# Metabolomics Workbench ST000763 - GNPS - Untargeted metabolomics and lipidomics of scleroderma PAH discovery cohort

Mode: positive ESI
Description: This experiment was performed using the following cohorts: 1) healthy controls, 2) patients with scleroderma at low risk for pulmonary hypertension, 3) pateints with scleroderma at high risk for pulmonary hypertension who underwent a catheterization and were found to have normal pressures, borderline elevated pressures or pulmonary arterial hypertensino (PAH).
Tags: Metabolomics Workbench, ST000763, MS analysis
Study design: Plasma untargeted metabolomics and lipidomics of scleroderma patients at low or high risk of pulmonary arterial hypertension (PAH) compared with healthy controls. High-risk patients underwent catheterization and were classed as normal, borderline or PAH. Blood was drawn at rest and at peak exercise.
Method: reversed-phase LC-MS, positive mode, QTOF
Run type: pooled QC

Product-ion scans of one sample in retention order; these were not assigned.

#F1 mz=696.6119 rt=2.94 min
strong (>30%): 696.6187
medium (5-30%): 100.1135 636.4736
weak (<5%): 184.0690 281.2566 317.2717 463.2445 579.5040 581.5341 597.3547

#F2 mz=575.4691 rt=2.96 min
strong (>30%): 433.1489 575.4650
medium (5-30%): 271.2090 279.1268 335.1806 377.0931 531.2871 539.4453 557.4490
weak (<5%): 531.2656

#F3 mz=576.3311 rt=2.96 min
strong (>30%): 531.2705 576.3348
medium (5-30%): 119.0860 133.0651 263.1266 307.1153 397.2052 411.1795

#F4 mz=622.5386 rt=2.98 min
strong (>30%): 559.4716 622.5356
medium (5-30%): 88.1173 100.1127 541.4659 559.5031 562.3879 577.4727 577.5032 587.4308

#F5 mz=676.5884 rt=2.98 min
strong (>30%): 616.1755 676.5876
medium (5-30%): 100.1131 616.4426
weak (<5%): 132.1396 184.0789 557.1589 577.4337 577.4601 617.2076

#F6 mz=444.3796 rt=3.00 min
strong (>30%): 444.3858
medium (5-30%): 59.0637 324.2308
weak (<5%): 100.1146

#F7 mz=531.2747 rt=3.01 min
strong (>30%): 119.0855 531.2749
medium (5-30%): 133.0645 263.1290 397.2001 411.1814
weak (<5%): 237.1641 253.1579 261.1136 307.1196

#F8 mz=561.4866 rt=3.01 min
strong (>30%): 561.4883
medium (5-30%): 405.3778 478.2624
weak (<5%): 502.2962

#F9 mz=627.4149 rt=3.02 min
strong (>30%): 219.1748 627.4123
medium (5-30%): 167.0768 434.3758 567.2050 610.4012
weak (<5%): 168.0743 434.3503

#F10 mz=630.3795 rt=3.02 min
strong (>30%): 531.2742 630.3799
medium (5-30%): 100.1133 119.0859 397.2026
weak (<5%): 133.0646 263.1281 307.1169 411.1821

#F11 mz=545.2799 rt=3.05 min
strong (>30%): 435.1710
medium (5-30%): 119.0878 183.0449 229.0110 424.9695 425.2198 439.1982
weak (<5%): 133.0689 133.1031 229.0026

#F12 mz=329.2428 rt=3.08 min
strong (>30%): 329.2437
medium (5-30%): 98.9853 174.9908 176.9893 252.9945
weak (<5%): 80.9754 251.0020 253.0142 312.1646

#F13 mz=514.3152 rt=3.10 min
strong (>30%): 135.0641 341.0213 403.0360 419.0708 514.3218
medium (5-30%): 100.1140 387.0044 419.0595 479.0921 479.1123

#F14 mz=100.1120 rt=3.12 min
strong (>30%): 55.0577 83.0879 100.1146
weak (<5%): 53.0422

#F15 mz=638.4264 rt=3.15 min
strong (>30%): 638.4287
medium (5-30%): 59.0638 582.2463 593.3653 621.3013
weak (<5%): 59.0741 526.0057 527.0054 527.0372 621.2794

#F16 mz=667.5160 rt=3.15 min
strong (>30%): 667.5201
medium (5-30%): 309.2109 323.2265 383.2515 607.4984
weak (<5%): 88.0768

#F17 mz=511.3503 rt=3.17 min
strong (>30%): 511.3482
medium (5-30%): 59.0616 185.0806 451.2718 455.1388
weak (<5%): 59.0710

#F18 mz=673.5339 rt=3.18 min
strong (>30%): 329.2433 673.5328
medium (5-30%): 367.2793 389.2608 574.3989
weak (<5%): 315.2270 613.4896

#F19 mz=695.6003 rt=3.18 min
strong (>30%): 351.3072 695.6022
medium (5-30%): 580.5401
weak (<5%): 350.3128 635.4618

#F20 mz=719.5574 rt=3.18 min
strong (>30%): 719.5538
medium (5-30%): 184.0663 659.2941
weak (<5%): 675.4887 702.4950

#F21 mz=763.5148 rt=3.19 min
strong (>30%): 763.5072
medium (5-30%): 309.2104 383.2520 419.2228 616.1688 635.4896 653.5069 690.4518 690.4673 727.5486

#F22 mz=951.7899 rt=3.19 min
strong (>30%): 667.5152
medium (5-30%): 607.4927 951.7789
weak (<5%): 891.6440

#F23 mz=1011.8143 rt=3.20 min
strong (>30%): 667.5181 1011.8066
medium (5-30%): 309.2041 727.5353 727.5591 951.6243
weak (<5%): 727.4835 951.6929

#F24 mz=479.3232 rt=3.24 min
strong (>30%): 479.3274
medium (5-30%): 59.0629 88.1135 419.2421
weak (<5%): 88.0755 88.0804 89.1146 309.2111 323.2273

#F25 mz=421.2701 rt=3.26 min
strong (>30%): 169.0248 256.9977 421.2704
medium (5-30%): 113.0018 198.9594 301.0002 326.0399 338.9618 338.9773 361.0469

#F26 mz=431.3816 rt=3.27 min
strong (>30%): 161.0372 431.3865
medium (5-30%): 101.1126 129.0091 179.0447 215.1387 228.2018 279.1206 343.0262 371.2195

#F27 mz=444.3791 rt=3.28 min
strong (>30%): 444.3833
medium (5-30%): 59.0623 100.1153 309.2154 323.2327 324.2341 384.2524 399.2452 427.3186
weak (<5%): 427.3084

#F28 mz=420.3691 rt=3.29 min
strong (>30%): 266.9590 313.0065 325.0377 338.1954
medium (5-30%): 100.1111 297.0057 338.2156 360.2327 403.3504

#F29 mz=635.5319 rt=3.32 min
strong (>30%): 355.2155 635.5339
medium (5-30%): 59.0633 515.3322 531.2360 577.3483 600.3403 600.3976
weak (<5%): 575.2730 575.3813

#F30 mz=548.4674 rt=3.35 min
strong (>30%): 531.2752
medium (5-30%): 119.0878 133.0630 251.1921 263.1337 307.1289 397.2010 530.1862 531.4418
weak (<5%): 100.1136

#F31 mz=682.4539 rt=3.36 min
strong (>30%): 637.3389 682.4607
medium (5-30%): 59.0625 165.0327 353.1837 581.2770 665.3247
weak (<5%): 119.0852 608.2696 609.2526

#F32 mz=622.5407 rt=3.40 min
strong (>30%): 100.1155 461.1872 557.2465 562.3055 577.4960 605.5167
medium (5-30%): 123.1198 559.4476 577.4808 604.3520

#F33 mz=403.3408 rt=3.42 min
strong (>30%): 385.3385
medium (5-30%): 81.0783

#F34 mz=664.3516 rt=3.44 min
strong (>30%): 664.3565
medium (5-30%): 100.1135
weak (<5%): 55.0566 565.2446 629.1192

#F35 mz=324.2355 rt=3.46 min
strong (>30%): 324.2395
medium (5-30%): 112.0752 146.0636 223.1047 279.0987 282.1818
weak (<5%): 83.0891 113.0405 123.1208 201.0476

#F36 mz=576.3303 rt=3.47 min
strong (>30%): 531.2724 576.3314
medium (5-30%): 119.0881 133.0677 263.1333 387.0012 397.2025 411.1893 559.4478
weak (<5%): 278.2198

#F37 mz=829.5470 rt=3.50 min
strong (>30%): 829.5530
medium (5-30%): 725.2940
weak (<5%): 100.1120 100.1180 184.0685 184.0768 219.1664 663.2550 725.3884

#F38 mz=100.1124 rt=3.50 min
strong (>30%): 55.0577 83.0877 100.1143
weak (<5%): 53.0420

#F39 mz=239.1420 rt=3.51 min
strong (>30%): 197.0945 239.1396
medium (5-30%): 163.0712
weak (<5%): 110.0191

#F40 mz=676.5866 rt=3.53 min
strong (>30%): 616.1763 676.5889
medium (5-30%): 100.1121 559.4874
weak (<5%): 184.0680 577.3720 577.4518 616.4324 616.4674

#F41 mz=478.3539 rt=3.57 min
strong (>30%): 88.0765 88.1119
medium (5-30%): 450.1886

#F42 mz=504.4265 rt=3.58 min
strong (>30%): 428.3668 446.3834 504.4236
medium (5-30%): 149.0203 165.0915 421.2511
weak (<5%): 59.0676 165.1006

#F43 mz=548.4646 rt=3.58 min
strong (>30%): 119.0869 531.2789 531.4422
medium (5-30%): 100.1163 251.2004 279.2304 307.1179 428.3723 531.2490 548.4706

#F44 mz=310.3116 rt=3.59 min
strong (>30%): 225.2006 293.1772
medium (5-30%): 125.0338 169.0988 209.1594 227.1725 237.1060 250.2246 251.1789 293.2049

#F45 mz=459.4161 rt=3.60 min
strong (>30%): 459.4191
medium (5-30%): 59.0643

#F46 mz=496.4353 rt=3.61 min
strong (>30%): 104.1036 184.0739
medium (5-30%): 100.1164

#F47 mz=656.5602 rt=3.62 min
strong (>30%): 639.2924 639.3156 656.5555
medium (5-30%): 88.1161 100.1140 569.2945 596.3868 597.4213 638.4030 639.4019

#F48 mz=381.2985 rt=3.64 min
strong (>30%): 154.9290 172.9442 214.9916 260.9196 260.9529
medium (5-30%): 172.9568

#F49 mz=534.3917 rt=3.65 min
strong (>30%): 88.0777 397.0400 534.3968
medium (5-30%): 88.1125 88.1169

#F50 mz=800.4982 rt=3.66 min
strong (>30%): 800.5013
medium (5-30%): 59.0622 740.3594
weak (<5%): 100.1145

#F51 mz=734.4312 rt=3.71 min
strong (>30%): 734.4293
medium (5-30%): 100.1121 579.2591 616.1776 635.3266
weak (<5%): 219.1756 523.1953 674.2343

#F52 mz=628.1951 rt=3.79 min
strong (>30%): 355.0694 371.1013 628.1926
medium (5-30%): 207.0312 223.0634 266.9984 281.0508 341.0182 429.0875 445.1205

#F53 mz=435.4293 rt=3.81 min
strong (>30%): 100.1135 229.0061 352.1974 417.3763
medium (5-30%): 121.0960 165.0320 183.0383 198.1233 352.1603 417.3652

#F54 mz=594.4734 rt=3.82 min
strong (>30%): 279.2339 559.4789 594.4691
medium (5-30%): 100.1135 477.3654 477.3899 487.0583 523.4703 577.4592 577.4890

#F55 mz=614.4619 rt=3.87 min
strong (>30%): 177.0905 614.4566
medium (5-30%): 429.2310 489.0644 555.1577 561.4741
weak (<5%): 133.0666 372.1109 554.2749 597.4979

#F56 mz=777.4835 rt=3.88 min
strong (>30%): 219.1722 617.1805 717.3908 777.4884
medium (5-30%): 524.2830 648.3311 695.3925 715.3285 717.1982 742.4254

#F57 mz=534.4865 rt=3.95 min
strong (>30%): 100.1106 143.1597 397.0338 439.1140 439.1277 517.2431 517.4133
medium (5-30%): 88.1082 143.1169 369.0143

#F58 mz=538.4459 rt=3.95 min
strong (>30%): 207.0327 223.0635 281.0513 521.1163 538.4500
medium (5-30%): 100.1125 297.0846 299.0591
weak (<5%): 415.0443 503.1015

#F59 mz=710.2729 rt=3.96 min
strong (>30%): 537.0162 599.0338 615.0650 710.2707
medium (5-30%): 100.1137 135.0627 197.0779 675.0848 693.1027 693.1326

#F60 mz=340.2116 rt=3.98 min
strong (>30%): 340.2144
medium (5-30%): 100.1142 128.0503 128.0587 160.0013
weak (<5%): 128.9531 129.0309 162.0380

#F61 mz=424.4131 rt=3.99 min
strong (>30%): 100.1129 208.1649 239.1470 325.2854 424.4153
medium (5-30%): 133.0820 259.9676 308.2657 325.1832 407.3303

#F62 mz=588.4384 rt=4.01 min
strong (>30%): 588.4423
medium (5-30%): 135.0585 477.0543 553.1095
weak (<5%): 100.1124 104.1096 181.0248 377.4045 413.2711 571.4172

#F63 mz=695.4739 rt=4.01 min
strong (>30%): 219.1791 580.5479 678.4713 695.4681
medium (5-30%): 59.0619 269.0991 489.1992 633.4388

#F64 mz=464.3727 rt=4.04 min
strong (>30%): 74.0990 281.0546 355.0695 464.3752
medium (5-30%): 207.0359 223.0623 267.0030 447.1221
weak (<5%): 73.0474 429.0862

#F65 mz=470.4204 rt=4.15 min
strong (>30%): 100.1141 470.4172
medium (5-30%): 228.2332 351.2479 410.3011 453.3817
weak (<5%): 383.1882

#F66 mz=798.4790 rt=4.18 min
strong (>30%): 780.5520 798.4844
medium (5-30%): 149.0266 184.0748 391.2859 699.3743
weak (<5%): 100.1133 119.0837 699.3331 738.4435

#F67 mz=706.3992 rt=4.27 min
strong (>30%): 706.3886
medium (5-30%): 88.0754 88.1133
weak (<5%): 100.1189 184.0682 621.4147 643.4344 644.2205 646.2982 646.3304

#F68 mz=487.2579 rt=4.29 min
strong (>30%): 487.2531
medium (5-30%): 320.9215
weak (<5%): 353.1843

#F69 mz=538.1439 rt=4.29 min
strong (>30%): 207.0318 223.0644 281.0508 521.1183 538.1395
medium (5-30%): 297.0822 299.0633 503.1026
weak (<5%): 225.0392 265.0223

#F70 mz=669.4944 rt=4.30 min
strong (>30%): 669.4893
medium (5-30%): 486.4248 610.4199
weak (<5%): 653.3274

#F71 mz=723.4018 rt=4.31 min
strong (>30%): 723.4023
medium (5-30%): 59.0653
weak (<5%): 100.1152 135.0596 460.9590 612.0500 618.1619 661.2029 663.2950 663.3686

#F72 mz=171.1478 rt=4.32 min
strong (>30%): 171.1481
medium (5-30%): 129.0628
weak (<5%): 72.0447

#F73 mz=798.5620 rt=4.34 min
strong (>30%): 780.5526 798.5591
medium (5-30%): 184.0728 391.2785 780.5114
weak (<5%): 739.4784

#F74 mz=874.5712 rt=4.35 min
strong (>30%): 812.4873 812.5131
medium (5-30%): 59.0653 184.0670 755.4315 757.5822 774.5654 856.5616 856.5930

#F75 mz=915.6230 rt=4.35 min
strong (>30%): 915.6207
weak (<5%): 100.1148 791.4489 855.3398

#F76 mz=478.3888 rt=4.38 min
strong (>30%): 88.0771 88.1135 281.0509 297.0837 355.0704 371.1033
medium (5-30%): 207.0323 221.0826 223.0629 266.9950

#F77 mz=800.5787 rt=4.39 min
strong (>30%): 782.5655
medium (5-30%): 184.0730

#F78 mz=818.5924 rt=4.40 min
strong (>30%): 818.5844
medium (5-30%): 184.0718 718.4937 759.4484 800.5729
weak (<5%): 635.4529 635.4814 678.4844 762.4477 816.0163

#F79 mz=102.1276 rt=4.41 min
strong (>30%): 60.0478 102.1297
medium (5-30%): 58.0677 60.0839 74.0974

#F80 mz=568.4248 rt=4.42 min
strong (>30%): 568.4285
medium (5-30%): 145.1061 278.2019 476.3658 515.4311
weak (<5%): 100.1149 119.0850 183.1187 362.2525

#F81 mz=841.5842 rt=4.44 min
strong (>30%): 841.5728
medium (5-30%): 184.0727 781.4448
weak (<5%): 100.1131 413.2663 658.4933 781.3985 782.5204 823.5450 823.5855

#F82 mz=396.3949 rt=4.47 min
strong (>30%): 59.0629 396.3940
medium (5-30%): 338.3542

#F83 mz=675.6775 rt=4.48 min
strong (>30%): 184.0733 338.3418 675.6757
medium (5-30%): 185.0776 303.3029 321.3139
weak (<5%): 186.0776

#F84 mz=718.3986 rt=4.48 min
strong (>30%): 718.4012
medium (5-30%): 658.2052

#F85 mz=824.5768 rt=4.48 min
strong (>30%): 806.5668 824.5743
medium (5-30%): 184.0730
weak (<5%): 185.0754

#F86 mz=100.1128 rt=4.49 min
strong (>30%): 55.0577 83.0873 100.1140
weak (<5%): 53.0424

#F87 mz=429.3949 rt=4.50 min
strong (>30%): 109.1000 393.3736 411.3823
medium (5-30%): 67.0566 127.1120 166.9833 180.0030 181.0010 263.0779
weak (<5%): 57.0714

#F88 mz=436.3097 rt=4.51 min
strong (>30%): 419.1631
medium (5-30%): 149.0231 231.0054 376.2859 391.2789
weak (<5%): 148.1203 363.1017 418.1578 419.3100

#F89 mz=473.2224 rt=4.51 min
strong (>30%): 417.1597 473.2231
medium (5-30%): 147.0202 361.0972
weak (<5%): 147.1170 165.0306 210.9917 229.0031 305.0340

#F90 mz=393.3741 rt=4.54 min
strong (>30%): 149.0221 150.0261 151.0315
medium (5-30%): 72.0958 109.1040 167.0310 168.0361 272.9460 333.1942 393.3707

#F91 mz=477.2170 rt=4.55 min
strong (>30%): 279.1140 335.1765 361.0951 417.1583
medium (5-30%): 215.1425 223.0517 271.2047 305.0348 477.2150
weak (<5%): 243.1720

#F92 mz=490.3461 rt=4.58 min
strong (>30%): 100.1134 361.1907 417.2579 473.3122
medium (5-30%): 83.0869 249.0653 305.1306 490.3413
weak (<5%): 261.1457

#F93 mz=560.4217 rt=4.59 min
strong (>30%): 88.1144 417.2516 473.3261
medium (5-30%): 88.0748 473.2148 504.3033
weak (<5%): 100.1193

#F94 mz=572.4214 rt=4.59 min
strong (>30%): 417.1618 572.4250
medium (5-30%): 100.1130 279.1065 335.1674 335.1815 361.0907 361.1931 417.2638 473.3312

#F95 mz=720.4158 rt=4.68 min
strong (>30%): 720.4147
medium (5-30%): 100.1138 621.3105
weak (<5%): 55.0579 83.0877 509.1901 565.2471 718.1185

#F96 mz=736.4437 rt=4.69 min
strong (>30%): 116.1445 736.4371
medium (5-30%): 116.1088
weak (<5%): 74.0998 509.1773 621.3022 621.3173 623.3035

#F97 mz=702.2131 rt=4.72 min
strong (>30%): 341.0186 355.0706 371.1016 429.0896 445.1208 702.2136
medium (5-30%): 223.0633 266.9996 281.0512 667.1767

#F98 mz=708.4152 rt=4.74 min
strong (>30%): 88.1135 621.3107
medium (5-30%): 88.0767 509.1858 565.2496 706.1361

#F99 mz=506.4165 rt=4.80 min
strong (>30%): 88.0768 88.1123
medium (5-30%): 100.1134 377.0926 423.1752 446.2523 489.2136
weak (<5%): 84.0873 419.3295 453.2339

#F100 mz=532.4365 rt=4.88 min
strong (>30%): 100.1120 532.4376
medium (5-30%): 83.0870 319.1526 515.3641
weak (<5%): 165.0887 329.2112 403.2534 449.2047 530.7393

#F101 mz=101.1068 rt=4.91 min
strong (>30%): 55.0568 56.0600 59.0628 84.0910
medium (5-30%): 83.0881

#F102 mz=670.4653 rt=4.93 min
strong (>30%): 625.4235 670.4714
medium (5-30%): 105.0688 653.4561
weak (<5%): 119.0885 625.3753

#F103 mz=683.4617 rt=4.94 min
strong (>30%): 623.3231 683.4685
medium (5-30%): 59.0643 510.2003 511.2007 567.2605 610.2676 623.2541 623.4567 666.3325

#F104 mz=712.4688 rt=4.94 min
strong (>30%): 712.4740
medium (5-30%): 74.0988 88.0764 88.1172

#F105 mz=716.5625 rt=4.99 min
strong (>30%): 282.2815 467.3817 617.1844
medium (5-30%): 383.2431 617.3709 657.4390 681.4640 681.5281 698.5091 698.5585

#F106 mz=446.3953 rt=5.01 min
strong (>30%): 428.3738 428.3945 429.3647
medium (5-30%): 83.0825 165.0881 165.0931 166.0914 290.2870

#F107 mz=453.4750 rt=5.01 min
strong (>30%): 100.1168 354.3761 366.3690 453.4713
medium (5-30%): 100.1253 393.3139

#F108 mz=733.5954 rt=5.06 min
strong (>30%): 184.0736 675.5450
medium (5-30%): 733.5971

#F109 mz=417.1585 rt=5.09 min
strong (>30%): 348.2329 361.0986 417.1627
medium (5-30%): 223.0584 279.1138 357.2601

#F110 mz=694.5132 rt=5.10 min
strong (>30%): 579.5341 694.5150
medium (5-30%): 474.4694 654.4114
weak (<5%): 74.0977 155.0159 184.0777 448.7883 492.4871

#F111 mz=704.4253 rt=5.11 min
strong (>30%): 100.1135 184.0758 355.0693 430.0787 617.1622
medium (5-30%): 356.0665 357.0729 373.1050 429.0856 644.2709

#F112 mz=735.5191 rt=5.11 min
strong (>30%): 617.1883 676.5412 677.5549 705.5148 735.5245
medium (5-30%): 184.0739 185.0740 186.0785 676.4818 697.5181

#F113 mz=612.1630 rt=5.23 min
strong (>30%): 281.0521 297.0829 355.0710 612.1659
medium (5-30%): 207.0325 223.0640 266.9994 299.0624 373.0819 595.1393

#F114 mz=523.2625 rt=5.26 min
strong (>30%): 159.0812 523.2636
medium (5-30%): 107.0507 131.0828 159.0228 215.0845
weak (<5%): 77.0354 129.0686 144.0643 145.0619

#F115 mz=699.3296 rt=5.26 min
strong (>30%): 639.1599
medium (5-30%): 100.1100
weak (<5%): 184.0730

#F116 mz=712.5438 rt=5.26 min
strong (>30%): 184.0736 540.4808 701.5647 712.5442
medium (5-30%): 500.4849 653.4759 664.4446 664.4779
weak (<5%): 683.0214 702.5458

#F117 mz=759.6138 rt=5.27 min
strong (>30%): 701.5625
medium (5-30%): 184.0735

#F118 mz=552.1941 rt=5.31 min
strong (>30%): 267.0026 281.0483 355.0720 371.1041 445.1228 552.1931
medium (5-30%): 221.0836 223.0646 281.0602 429.1000
